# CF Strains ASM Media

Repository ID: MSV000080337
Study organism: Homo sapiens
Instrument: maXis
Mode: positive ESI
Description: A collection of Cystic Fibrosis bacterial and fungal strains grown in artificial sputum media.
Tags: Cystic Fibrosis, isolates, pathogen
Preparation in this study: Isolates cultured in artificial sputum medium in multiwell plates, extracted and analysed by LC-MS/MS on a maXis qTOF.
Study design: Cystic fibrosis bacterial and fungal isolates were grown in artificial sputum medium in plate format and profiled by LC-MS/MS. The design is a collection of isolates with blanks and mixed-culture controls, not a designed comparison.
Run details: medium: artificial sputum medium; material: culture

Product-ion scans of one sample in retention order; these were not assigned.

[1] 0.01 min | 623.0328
{"mz": [289.942,290.927,311.951,331.955,352.939,354.971,393.970,413.974,415.972,455.990,457.983,475.993,477.991,478.984,540.006,541.009,558.016,623.030],
 "h": [11.6,10.4,14.3,8.4,8.3,8.7,17.6,8.9,20.0,17.6,13.7,21.5,49.5,11.0,100.0,12.4,33.2,80.4]}

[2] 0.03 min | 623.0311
{"mz": [125.990,274.932,290.926,331.955,333.952,351.961,391.979,393.971,394.979,413.977,415.969,455.990,475.990,477.988,540.005,541.009,558.016,623.031],
 "h": [10.1,11.4,16.8,11.9,11.2,13.2,11.0,21.0,13.4,13.9,27.3,12.1,14.1,45.9,93.7,12.2,30.0,100.0]}

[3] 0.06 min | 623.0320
{"mz": [290.928,331.954,351.960,352.025,393.971,413.974,415.973,455.992,456.996,475.990,477.007,477.990,478.995,494.021,540.005,541.008,558.017,623.032],
 "h": [8.9,10.1,15.0,7.7,19.1,24.3,21.5,19.0,9.0,11.1,6.8,37.4,7.3,6.9,100.0,7.3,46.8,89.3]}

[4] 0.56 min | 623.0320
{"mz": [269.933,289.946,291.944,292.939,311.941,331.953,351.959,393.970,413.978,415.972,455.987,457.981,475.992,477.989,540.004,541.002,558.015,623.031],
 "h": [9.2,7.9,12.9,10.1,7.9,17.1,9.8,29.6,24.8,14.2,13.5,10.2,15.6,31.6,100.0,21.0,53.7,86.1]}

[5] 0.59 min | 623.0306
{"mz": [248.980,266.930,269.935,274.930,331.954,391.973,393.970,395.971,413.975,415.972,455.992,457.981,475.993,477.987,540.004,541.003,558.014,623.031],
 "h": [11.3,9.0,9.9,9.1,18.3,9.3,23.6,9.6,13.4,14.8,19.4,11.6,28.1,70.4,82.8,16.6,38.0,100.0]}

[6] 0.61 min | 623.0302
{"mz": [289.946,290.927,331.951,352.944,353.959,371.963,375.953,393.971,413.979,415.969,455.987,457.984,475.993,477.986,540.006,541.011,558.017,623.035],
 "h": [10.5,7.5,21.8,7.7,7.9,11.0,6.9,32.5,11.2,16.9,20.8,11.0,23.2,43.5,100.0,15.6,33.1,74.8]}

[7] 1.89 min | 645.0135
{"mz": [115.038,264.962,336.066,342.827,353.789,359.066,366.940,380.962,391.998,409.426,428.812,436.794,443.023,460.736,487.961,493.841,623.032,640.751],
 "h": [95.2,93.6,96.8,77.7,80.9,63.5,85.7,71.4,73.0,63.5,95.2,100.0,87.3,93.6,69.8,68.2,63.5,71.4]}

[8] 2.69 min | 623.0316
{"mz": [203.105,246.928,331.956,391.972,393.970,394.980,395.967,413.979,456.000,457.990,475.993,476.093,477.988,540.006,541.008,558.021,559.012,623.034],
 "h": [7.4,11.9,8.1,7.4,23.6,12.4,7.9,9.2,16.7,12.6,15.3,7.4,35.5,74.9,29.1,31.2,11.6,100.0]}

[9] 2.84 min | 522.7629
{"mz": [106.968,110.072,120.084,189.090,217.117,234.161,246.193,285.756,314.172,315.174,332.145,345.183,355.691,356.183,428.031,437.862,483.165,513.749],
 "h": [14.6,17.3,17.3,16.2,49.3,14.6,15.1,15.5,100.0,49.5,29.0,15.1,14.8,15.1,14.8,17.6,16.2,16.4]}

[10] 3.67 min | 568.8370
{"mz": [88.068,117.896,154.045,169.135,171.136,197.134,200.106,230.113,231.116,328.224,329.179,329.228,338.135,339.208,344.710,349.198,395.738,553.289],
 "h": [14.7,15.0,13.9,29.3,17.1,14.3,13.5,100.0,26.5,38.0,26.5,20.6,23.6,14.7,13.9,14.5,15.0,15.2]}

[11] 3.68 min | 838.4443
{"mz": [69.068,231.109,246.128,337.220,354.137,365.219,402.194,456.241,458.171,466.115,554.285,594.320,595.317,605.309,609.329,613.817,741.390,838.442],
 "h": [14.1,13.0,14.1,14.5,12.8,29.8,12.8,12.6,12.8,14.7,14.3,100.0,25.7,13.5,12.6,12.6,15.5,67.5]}

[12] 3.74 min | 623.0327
{"mz": [258.143,259.133,289.942,323.090,350.946,351.966,393.973,400.219,405.211,411.982,413.245,413.977,455.987,475.991,477.989,540.007,558.016,623.035],
 "h": [10.0,9.5,10.2,9.4,11.4,12.0,22.2,11.8,9.9,10.0,11.3,14.3,16.4,24.4,35.0,100.0,29.7,81.8]}

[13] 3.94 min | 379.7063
{"mz": [85.052,123.115,143.119,156.138,182.957,183.112,183.149,184.150,194.122,199.108,199.129,200.132,217.132,224.177,249.040,296.159,305.009,317.125],
 "h": [8.2,8.5,7.5,72.3,7.6,16.5,100.0,14.7,9.3,9.7,12.1,9.0,15.3,8.1,7.7,7.8,7.7,8.2]}

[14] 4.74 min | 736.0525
{"mz": [115.035,123.939,136.078,185.163,211.130,245.146,320.856,340.145,397.182,446.985,447.250,448.697,448.992,548.636,573.925,644.016,645.012,647.278],
 "h": [10.4,10.6,10.8,10.8,9.7,12.1,8.6,9.5,12.8,8.8,11.2,10.3,10.3,9.9,10.1,100.0,12.6,9.2]}

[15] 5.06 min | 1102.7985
{"mz": [376.945,383.204,452.770,538.918,540.917,541.912,542.909,543.911,544.909,547.715,560.897,561.905,562.894,562.979,563.898,564.897,565.897,956.944],
 "h": [9.2,8.5,10.9,17.1,53.0,21.7,44.2,27.5,12.8,9.1,60.4,13.7,100.0,12.5,29.0,75.0,13.2,8.2]}

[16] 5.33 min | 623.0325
{"mz": [99.998,269.934,331.952,352.940,353.955,393.975,395.971,413.978,415.970,455.987,457.985,475.993,477.989,478.973,540.009,558.021,559.021,623.031],
 "h": [13.9,9.9,13.1,9.9,17.7,33.8,17.1,25.1,28.7,20.8,9.4,28.1,38.0,10.3,100.0,19.0,12.0,89.9]}

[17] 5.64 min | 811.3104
{"mz": [199.179,322.978,344.658,369.132,410.164,411.226,425.135,425.202,426.139,427.139,428.133,550.151,592.789,649.738,651.356,654.943,713.027,735.177],
 "h": [8.5,8.3,8.5,9.4,20.6,10.5,100.0,8.9,54.4,16.9,16.0,11.0,8.1,8.8,8.5,10.2,8.3,8.6]}

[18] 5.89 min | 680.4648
{"mz": [258.914,279.182,295.140,322.204,351.121,360.899,415.154,426.121,437.206,454.210,488.959,501.313,571.471,582.367,622.023,642.957,675.182,680.462],
 "h": [23.8,25.3,31.2,18.6,14.9,24.5,25.7,17.5,23.4,16.4,19.0,14.5,21.9,24.9,16.0,17.5,15.6,100.0]}

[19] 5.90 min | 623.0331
{"mz": [289.939,292.925,331.950,351.958,373.965,391.973,393.970,413.974,415.972,455.989,475.988,477.990,478.987,479.983,540.005,541.005,558.020,623.031],
 "h": [13.8,13.1,25.8,13.0,13.4,10.0,19.4,35.2,16.1,18.3,40.4,32.9,10.8,10.8,88.0,17.1,15.7,100.0]}

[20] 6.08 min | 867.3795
{"mz": [273.754,326.137,373.181,415.211,433.179,437.192,438.193,439.209,449.254,451.258,453.167,454.171,455.168,456.172,546.112,604.537,743.355,749.373],
 "h": [2.5,2.4,2.4,3.9,2.6,13.3,3.4,4.4,2.9,2.3,100.0,38.4,6.2,3.9,2.3,3.3,2.8,2.5]}

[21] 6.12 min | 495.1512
{"mz": [101.025,125.155,133.068,142.034,143.002,184.066,185.014,214.130,233.158,234.995,257.068,313.081,354.043,366.007,368.922,437.194,438.194,457.001],
 "h": [11.8,13.4,15.1,13.2,11.8,20.1,13.4,13.7,13.4,14.1,12.5,16.7,15.3,14.6,11.6,100.0,28.0,13.0]}

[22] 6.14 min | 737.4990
{"mz": [114.066,123.122,135.080,320.241,323.246,326.234,436.071,437.194,437.841,438.192,440.207,454.964,478.235,572.963,644.005,644.045,720.344,737.501],
 "h": [9.0,8.3,8.6,9.5,8.6,7.9,8.6,58.7,8.5,29.7,10.6,8.5,8.0,7.9,8.5,8.2,8.3,100.0]}

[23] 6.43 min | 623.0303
{"mz": [204.973,232.994,311.955,331.952,333.953,371.159,393.970,395.961,411.990,415.978,455.985,475.997,477.987,540.005,541.012,558.022,559.018,623.031],
 "h": [13.2,9.7,9.9,16.9,11.7,11.5,16.5,15.6,9.2,9.5,15.2,23.0,40.3,66.6,18.3,33.4,10.7,100.0]}

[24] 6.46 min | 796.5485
{"mz": [246.886,284.119,297.200,301.164,318.092,362.195,385.274,413.163,452.166,463.261,489.161,489.354,495.889,535.144,651.575,677.032,732.044,796.542],
 "h": [16.7,17.7,20.5,19.8,16.0,20.8,22.9,18.4,20.1,18.4,22.2,18.7,17.4,21.9,17.7,16.3,16.7,100.0]}

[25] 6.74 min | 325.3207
{"mz": [83.055,107.083,111.092,120.956,120.987,124.090,130.999,141.108,175.088,178.073,209.116,248.833,255.277,261.145,296.309,307.312,310.304,325.320],
 "h": [5.3,6.2,6.4,5.0,5.8,6.0,4.6,6.1,5.0,4.6,6.8,5.4,5.5,5.6,5.6,6.2,10.7,100.0]}

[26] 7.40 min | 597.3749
{"mz": [101.960,169.139,223.059,242.280,249.203,273.188,301.139,317.876,319.224,319.270,320.226,321.208,321.233,322.246,413.155,488.501,500.089,595.377],
 "h": [6.7,6.6,7.1,10.3,6.9,6.6,19.7,6.7,100.0,5.9,21.9,6.2,12.2,6.5,7.3,5.9,7.1,29.7]}

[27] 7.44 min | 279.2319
{"mz": [93.035,93.069,120.935,121.028,123.117,133.101,136.931,149.025,150.027,151.028,151.096,157.067,173.126,175.151,192.092,193.094,201.044,224.123],
 "h": [11.4,24.4,6.0,11.0,13.4,12.2,16.8,100.0,13.4,11.8,7.0,14.0,11.8,9.8,9.4,10.6,6.0,9.2]}

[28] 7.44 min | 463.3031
{"mz": [84.080,107.081,111.044,122.059,155.001,156.069,171.063,174.129,206.115,251.112,263.195,287.244,317.019,332.990,375.227,379.196,391.385,463.302],
 "h": [9.7,8.2,10.9,8.3,8.5,8.3,10.0,9.0,11.1,9.0,8.2,9.1,8.0,9.3,9.4,9.1,8.6,100.0]}

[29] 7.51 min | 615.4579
{"mz": [104.942,148.953,207.083,216.128,315.188,315.732,319.223,320.226,321.239,326.242,350.243,353.958,370.188,434.388,497.134,505.380,506.167,579.229],
 "h": [5.3,9.0,6.6,5.3,5.6,5.5,100.0,17.6,5.5,5.2,5.7,6.9,6.1,6.1,6.5,5.2,8.2,5.1]}

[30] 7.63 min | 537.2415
{"mz": [105.073,130.999,199.018,200.027,209.073,216.178,228.943,280.185,282.272,300.199,308.194,317.203,321.128,368.132,443.238,445.205,491.271,534.312],
 "h": [13.1,18.4,46.4,15.8,12.4,13.5,12.2,15.0,14.3,14.6,15.8,12.9,100.0,27.0,21.1,24.0,13.3,14.1]}

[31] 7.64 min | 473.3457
{"mz": [100.076,139.076,141.975,175.124,191.146,193.046,193.163,195.035,201.120,212.134,251.042,266.297,345.116,356.273,362.161,399.162,437.243,473.345],
 "h": [14.6,9.3,9.7,8.9,11.9,12.8,11.5,9.3,13.4,11.3,11.3,10.1,12.1,9.3,9.3,12.3,9.7,100.0]}

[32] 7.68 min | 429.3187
{"mz": [87.101,110.059,113.089,141.017,144.084,157.985,184.079,186.122,215.935,218.878,309.154,314.275,325.327,342.235,351.188,352.161,357.328,429.317],
 "h": [10.1,8.8,7.4,8.3,7.8,6.1,8.3,6.5,7.3,6.6,6.2,7.1,6.8,6.2,7.8,6.3,6.2,100.0]}

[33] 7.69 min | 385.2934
{"mz": [84.961,112.113,114.098,162.125,167.098,180.140,217.161,236.133,252.266,268.276,281.031,294.990,307.131,324.323,325.359,327.077,383.224,385.295],
 "h": [12.1,10.6,9.8,10.4,8.0,11.2,12.1,6.5,11.2,5.9,8.6,7.0,10.4,11.4,9.0,11.4,10.8,100.0]}

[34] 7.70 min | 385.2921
{"mz": [84.081,109.102,121.077,125.099,129.100,137.131,139.072,146.857,180.904,212.102,244.086,248.106,252.171,297.194,311.711,324.325,327.075,385.293],
 "h": [8.5,9.7,8.6,10.2,10.8,8.6,9.9,8.9,8.2,9.1,8.9,12.5,8.5,11.7,10.5,9.4,14.2,100.0]}

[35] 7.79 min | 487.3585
{"mz": [120.972,135.131,141.972,175.111,184.069,192.098,195.104,197.131,235.150,266.112,297.131,343.219,365.399,367.225,444.275,457.954,485.410,487.359],
 "h": [6.1,8.1,5.9,7.0,9.2,6.6,6.3,6.0,5.9,6.5,6.3,9.2,7.1,6.5,6.0,6.7,6.1,100.0]}

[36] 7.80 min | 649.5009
{"mz": [104.107,134.043,159.014,184.045,184.073,185.077,231.017,264.270,269.919,313.282,317.079,320.230,321.240,322.197,322.242,323.248,326.080,351.251],
 "h": [7.0,6.3,6.5,7.1,33.4,5.9,6.8,6.3,6.9,6.2,5.6,6.4,100.0,5.7,20.5,8.8,5.6,12.0]}

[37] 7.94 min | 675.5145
{"mz": [87.041,93.070,149.099,184.076,202.990,237.133,275.259,295.123,295.150,310.098,321.239,322.242,323.180,345.234,377.265,378.271,379.261,393.302],
 "h": [5.5,5.4,5.0,12.6,4.7,5.7,5.2,5.4,5.1,5.4,100.0,27.2,5.0,5.3,58.5,6.0,7.3,5.5]}

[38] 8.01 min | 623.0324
{"mz": [109.102,118.012,227.031,285.948,311.939,331.954,351.961,353.965,415.965,455.985,475.994,476.982,477.988,540.006,541.007,558.018,620.458,623.030],
 "h": [14.2,15.0,13.2,13.4,19.9,16.4,18.7,18.0,21.7,43.8,16.6,17.8,35.5,89.0,14.0,40.8,20.3,100.0]}

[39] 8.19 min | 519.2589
{"mz": [147.050,164.931,184.078,206.115,236.100,239.078,242.072,252.047,307.218,308.112,364.173,371.309,392.262,419.237,459.359,461.270,461.334,519.259],
 "h": [9.8,8.8,9.3,10.7,9.1,8.1,8.3,10.1,10.9,8.3,14.8,9.3,9.9,8.3,11.9,9.8,8.8,100.0]}

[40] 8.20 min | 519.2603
{"mz": [123.122,129.115,145.085,179.095,232.967,251.045,253.179,261.151,289.157,290.172,315.068,322.172,363.167,364.256,416.284,459.265,489.231,519.263],
 "h": [9.1,10.5,10.9,12.6,9.6,16.5,10.7,11.6,10.2,10.9,10.5,11.1,25.5,9.2,14.1,13.1,10.5,100.0]}

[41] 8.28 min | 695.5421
{"mz": [133.089,165.159,171.190,220.991,253.251,303.234,340.413,353.265,354.268,365.265,366.267,367.266,550.502,551.503,552.506,553.519,692.480,693.401],
 "h": [3.9,3.5,3.3,3.4,3.4,4.1,3.3,22.6,5.1,100.0,30.2,5.3,5.2,23.7,21.0,10.5,5.1,3.4]}

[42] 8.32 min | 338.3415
{"mz": [81.069,102.075,108.984,109.071,109.104,110.095,112.111,129.050,137.065,150.092,152.110,163.091,164.985,195.088,224.129,225.134,252.218,336.260],
 "h": [9.6,13.1,11.2,14.7,13.5,11.7,12.2,12.8,11.5,12.4,17.4,16.7,17.2,22.5,100.0,43.1,10.8,22.9]}

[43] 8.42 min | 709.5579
{"mz": [100.090,184.073,185.079,197.134,253.154,279.032,305.266,353.266,354.268,355.277,363.191,376.182,378.331,379.281,380.287,381.292,591.536,655.971],
 "h": [4.2,14.5,5.9,4.7,4.4,4.8,4.8,100.0,22.9,6.9,4.3,4.7,5.7,92.7,20.3,4.0,4.3,4.1]}

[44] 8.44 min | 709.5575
{"mz": [184.068,350.274,353.265,354.270,355.268,379.282,379.327,380.285,381.290],
 "h": [5.3,2.6,100.0,18.6,3.3,76.1,3.6,23.3,6.4]}

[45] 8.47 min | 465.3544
{"mz": [97.100,123.114,133.093,150.064,183.054,184.166,281.051,308.794,310.319,311.300,328.325,339.288,339.966,353.225,368.347,383.325,449.266,465.355],
 "h": [10.3,9.4,12.8,9.2,10.1,9.2,9.5,11.1,9.2,11.1,10.1,9.9,10.7,9.4,35.7,11.6,10.1,100.0]}

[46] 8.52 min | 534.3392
{"mz": [181.088,186.022,223.111,232.076,255.897,282.284,306.129,307.120,310.095,335.219,339.291,375.138,384.217,422.212,423.217,501.166,501.370,534.339],
 "h": [10.3,9.4,10.0,10.2,9.7,10.9,12.0,15.4,12.2,10.5,9.5,10.3,9.2,21.9,11.7,13.8,9.2,100.0]}

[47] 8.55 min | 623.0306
{"mz": [117.092,125.991,204.972,264.271,286.025,289.949,331.955,393.966,411.972,415.970,457.982,475.988,477.986,540.004,541.004,558.016,621.377,623.032],
 "h": [18.0,21.4,11.7,13.8,9.9,11.4,12.3,29.1,9.9,10.3,15.9,30.2,24.4,96.2,10.9,33.7,12.0,100.0]}

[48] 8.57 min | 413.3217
{"mz": [83.085,100.045,102.053,115.096,116.074,121.087,125.059,153.056,161.066,232.251,237.081,249.020,251.048,301.143,312.283,410.146,410.331,413.323],
 "h": [10.6,12.1,11.3,10.4,11.9,10.4,9.3,17.6,7.8,11.7,8.6,8.0,8.0,9.3,9.6,8.2,8.8,100.0]}

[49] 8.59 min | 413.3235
{"mz": [84.047,98.981,100.038,102.056,109.104,110.074,153.054,154.048,156.042,172.060,173.057,184.073,268.295,288.140,312.295,353.273,376.262,413.321],
 "h": [11.7,8.6,8.1,17.2,9.5,12.0,14.3,8.9,9.7,27.8,8.9,14.1,8.8,10.1,8.1,8.4,8.4,100.0]}

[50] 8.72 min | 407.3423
{"mz": [111.080,124.999,149.029,156.010,180.108,184.072,185.078,208.209,225.047,239.989,249.175,264.269,265.267,266.271,339.193,374.261,405.301,407.341],
 "h": [7.6,7.8,11.2,7.7,7.8,45.0,10.8,8.5,7.7,6.9,7.2,31.3,27.0,8.0,7.3,7.8,19.7,100.0]}

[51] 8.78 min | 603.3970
{"mz": [143.085,246.118,297.240,313.208,334.144,353.217,354.238,374.217,389.218,390.185,397.371,410.282,491.280,521.388,543.373,544.371,545.395,603.397],
 "h": [13.4,13.7,13.7,18.5,13.9,16.0,13.9,13.7,17.2,24.0,14.9,14.7,20.0,18.9,46.6,13.7,20.2,100.0]}

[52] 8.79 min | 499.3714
{"mz": [109.071,119.049,147.117,162.127,163.112,169.043,189.090,190.121,192.109,208.132,218.115,234.108,236.128,237.133,245.165,254.137,255.140,442.303],
 "h": [9.8,10.3,14.2,12.6,14.6,12.5,10.7,42.3,10.0,22.2,17.8,12.8,100.0,18.1,10.8,43.4,15.7,11.9]}

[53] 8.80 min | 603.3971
{"mz": [119.083,129.047,224.147,251.144,263.124,311.309,313.213,325.218,335.252,409.268,431.252,491.268,492.280,521.388,522.384,543.375,544.386,603.396],
 "h": [11.8,8.9,9.0,9.3,8.6,8.6,10.2,20.9,10.1,12.4,12.1,11.2,12.1,13.7,9.2,22.5,10.8,100.0]}

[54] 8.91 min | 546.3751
{"mz": [82.068,101.099,118.084,121.103,140.077,179.069,207.066,215.065,223.084,227.091,233.070,269.172,276.159,434.249,435.249,475.366,489.311,546.376],
 "h": [10.0,10.5,10.9,10.5,10.5,15.8,9.9,9.7,10.5,9.9,10.3,9.7,17.1,40.3,23.8,11.2,15.5,100.0]}

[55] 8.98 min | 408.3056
{"mz": [86.097,108.052,119.090,126.053,136.071,150.088,166.115,182.087,184.070,192.128,195.094,199.012,220.017,250.176,250.214,264.263,289.268,310.158],
 "h": [32.8,29.6,40.2,31.7,29.1,30.7,38.6,47.6,47.1,33.8,39.1,34.4,31.2,100.0,29.1,34.4,29.6,38.1]}

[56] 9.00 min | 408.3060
{"mz": [81.077,94.025,96.080,109.102,117.068,131.001,135.076,136.923,154.013,184.067,238.264,250.176,264.267,280.198,326.302,363.327,399.885,406.277],
 "h": [46.6,38.3,48.6,49.3,50.0,38.3,69.2,51.4,37.7,100.0,52.0,63.7,99.3,39.7,41.8,45.2,39.7,44.5]}

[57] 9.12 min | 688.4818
{"mz": [117.092,118.092,157.122,175.132,184.093,186.123,233.173,244.162,389.249,391.242,447.289,487.325,549.486,550.487,551.502,552.511,679.432,686.620],
 "h": [17.8,7.0,9.1,15.7,6.5,28.1,8.6,11.6,13.4,6.6,9.1,10.5,22.3,9.6,100.0,8.8,7.1,7.1]}

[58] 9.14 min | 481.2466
{"mz": [87.045,112.022,131.106,135.117,187.148,213.131,215.089,251.117,256.224,302.234,360.366,375.291,425.182,426.182,441.296,444.279,466.402,481.249],
 "h": [7.4,8.4,8.4,8.7,6.8,9.0,7.9,7.9,9.0,7.4,6.8,6.9,16.9,19.3,9.8,7.0,6.9,100.0]}

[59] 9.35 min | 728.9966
{"mz": [60.082,87.047,115.078,117.094,175.130,184.073,186.123,215.145,259.240,273.190,385.176,589.520,590.519,629.544,634.591,649.471,666.470,726.519],
 "h": [6.7,7.1,8.7,6.9,14.0,100.0,11.4,10.5,7.1,12.0,9.0,30.2,21.9,9.6,8.5,10.2,6.8,18.0]}

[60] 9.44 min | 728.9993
{"mz": [157.102,158.108,183.210,184.073,185.076,186.127,233.176,244.155,302.210,305.156,389.243,563.363,589.517,590.524,591.519,725.505,727.459,729.001],
 "h": [4.3,8.7,4.0,100.0,9.6,7.3,5.5,4.7,4.0,4.3,5.6,5.8,12.1,11.4,4.9,4.9,4.6,11.7]}
